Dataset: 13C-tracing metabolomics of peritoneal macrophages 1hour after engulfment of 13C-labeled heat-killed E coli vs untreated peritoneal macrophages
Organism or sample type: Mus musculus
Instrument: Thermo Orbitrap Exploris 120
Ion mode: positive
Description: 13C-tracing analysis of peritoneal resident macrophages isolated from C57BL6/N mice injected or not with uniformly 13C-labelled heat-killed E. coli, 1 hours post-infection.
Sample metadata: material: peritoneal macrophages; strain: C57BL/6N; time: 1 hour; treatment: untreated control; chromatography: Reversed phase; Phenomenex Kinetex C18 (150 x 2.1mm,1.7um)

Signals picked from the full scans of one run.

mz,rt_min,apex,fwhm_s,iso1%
397.329,3.65,8.4e4,2,-
75.100,3.65,7.4e4,12,-
728.521,3.66,2.0e5,6,-
790.574,3.66,1.5e5,3,58
817.592,3.66,7.4e4,5,-
754.537,3.66,4.6e5,6,50
672.422,3.66,4.5e5,6,-
816.552,3.66,8.0e4,7,-
828.553,3.66,7.1e4,6,-
124.087,3.67,1.4e6,3,-
99.056,3.67,1.4e6,2,-
110.071,3.67,1.2e6,2,-
113.071,3.67,9.0e5,2,-
756.553,3.67,4.2e5,7,46
742.573,3.67,9.6e4,3,-
108.068,3.67,9.0e4,12,-
698.437,3.67,7.2e4,4,-
158.964,3.67,1.2e6,3,-
780.552,3.67,3.7e5,7,-
804.552,3.67,2.6e5,6,56
179.093,3.67,1.6e5,2,-
175.098,3.67,1.2e5,2,-
107.967,3.67,1.2e5,6,-
243.942,3.67,1.1e5,4,-
685.436,3.67,9.9e4,4,45
770.597,3.67,6.8e4,4,-
200.093,3.67,6.6e4,6,-
725.558,3.68,8.2e5,7,40
118.123,3.68,6.2e5,4,7
116.144,3.68,5.6e5,6,8
122.097,3.68,2.5e5,51,-
144.138,3.68,2.5e5,3,-
216.923,3.68,2.5e5,5,-
835.667,3.68,1.6e5,7,-
830.568,3.68,1.4e5,5,-
816.589,3.68,1.4e5,4,-
146.154,3.68,1.3e5,3,-
421.233,3.68,1.2e5,6,-
162.907,3.68,1.2e5,16,-
689.497,3.68,9.2e4,3,38
105.043,3.68,9.1e4,6,-
252.876,3.68,8.6e4,3,-
615.445,3.68,8.4e4,2,-
798.542,3.68,7.6e4,5,68
176.143,3.68,7.4e4,9,-
425.215,3.68,9.8e5,8,23
362.926,3.68,5.9e5,2,-
167.154,3.68,1.9e5,3,-
121.966,3.68,1.3e5,9,-
218.920,3.68,7.9e4,4,-
793.544,3.68,7.0e4,8,-
294.939,3.69,4.8e5,3,-
430.914,3.69,4.4e5,2,9
139.123,3.69,1.1e5,5,-
103.956,3.69,7.3e4,5,-
116.107,3.69,7.0e5,4,7
141.139,3.69,4.6e5,3,8
150.128,3.69,3.9e5,82,-
498.901,3.69,2.0e5,2,-
326.877,3.69,1.4e5,6,-
566.889,3.69,1.1e5,2,-
89.116,3.69,9.1e4,7,-
850.555,3.69,9.1e4,7,58
352.898,3.69,7.8e4,4,-
194.118,3.69,7.6e4,4,-
610.184,3.69,9.7e5,4,47
69.045,3.69,7.4e5,38,-
213.142,3.69,2.5e5,67,-
242.925,3.69,1.5e5,3,-
201.233,3.69,1.5e5,2,-
158.096,3.69,1.4e5,39,-
571.418,3.69,8.5e4,1,-
184.889,3.69,8.2e4,5,-
143.154,3.69,7.4e4,3,-
560.502,3.70,2.8e5,4,39
625.074,3.70,6.8e4,2,57
173.201,3.70,9.6e5,2,10
304.300,3.70,1.2e5,1,-
230.248,3.70,1.0e5,1,-
94.065,3.70,6.7e4,2,-
110.071,3.71,1.3e6,2,-
118.086,3.71,9.1e5,2,-
413.266,3.71,7.9e5,2,23
101.035,3.71,4.8e5,2,-
129.066,3.71,2.6e5,2,-
70.065,3.71,2.1e5,2,-
277.910,3.71,9.4e4,2,-
249.915,3.71,9.4e4,2,-
834.526,3.71,8.1e4,3,-
345.897,3.71,7.2e4,2,-
100.112,3.71,1.3e6,1,-
99.056,3.71,1.2e6,2,-
101.071,3.71,1.1e6,2,-
153.113,3.71,8.6e5,3,-
224.988,3.71,8.2e5,1,-
123.079,3.71,3.4e5,2,-
149.082,3.71,2.6e5,3,-
109.076,3.71,1.6e5,2,-
332.331,3.71,1.3e5,1,-
284.331,3.71,7.2e4,2,-
